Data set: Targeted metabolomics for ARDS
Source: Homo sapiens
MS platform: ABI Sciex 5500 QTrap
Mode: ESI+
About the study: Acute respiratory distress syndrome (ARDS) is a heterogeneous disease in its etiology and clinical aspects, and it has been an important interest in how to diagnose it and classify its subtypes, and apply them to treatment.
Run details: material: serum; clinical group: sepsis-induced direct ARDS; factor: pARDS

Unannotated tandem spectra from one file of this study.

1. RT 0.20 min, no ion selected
446.20 : 100
786.40 : 100

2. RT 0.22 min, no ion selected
814.90 : 100
816.50 : 100
746.80 : 50
846.60 : 50

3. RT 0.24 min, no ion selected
404.40 : 100
814.70 : 100
574.30 : 50
790.50 : 50
800.60 : 50
880.70 : 50

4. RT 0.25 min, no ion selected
790.80 : 100
847.00 : 100
492.00 : 50
574.60 : 50
762.40 : 50

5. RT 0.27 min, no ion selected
791.00 : 100
498.20 : 50
759.40 : 50

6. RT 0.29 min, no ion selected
682.70 : 100
744.90 : 100

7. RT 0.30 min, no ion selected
790.60 : 100

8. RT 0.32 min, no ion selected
520.00 : 100
855.00 : 100
580.40 : 50
790.30 : 50
791.50 : 50
864.50 : 50

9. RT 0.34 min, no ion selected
574.30 : 100
810.50 : 50

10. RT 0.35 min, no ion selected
582.60 : 100
850.60 : 100
500.00 : 50
806.20 : 50
814.50 : 50

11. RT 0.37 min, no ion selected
730.50 : 100
759.20 : 100
761.00 : 100
762.60 : 100
780.80 : 100
806.40 : 100
760.60 : 67
761.20 : 67
780.30 : 67
783.50 : 67
814.00 : 67
872.90 : 67
700.20 : 33
758.40 : 33
760.00 : 33
760.30 : 33
760.80 : 33
782.80 : 33
784.50 : 33
786.60 : 33
894.80 : 33

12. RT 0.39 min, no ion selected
758.80 : 100
760.64 : 100
786.74 : 80
812.60 : 73
782.50 : 67
758.36 : 53
812.80 : 53
758.61 : 47
788.57 : 47
810.50 : 47
703.73 : 40
758.21 : 40
758.97 : 40
759.49 : 40
761.80 : 40
806.60 : 40
731.40 : 33
759.87 : 33
761.55 : 33
781.50 : 33
784.68 : 33
808.40 : 33
814.00 : 33
836.70 : 33
705.60 : 27
760.34 : 27
780.80 : 27
781.70 : 27
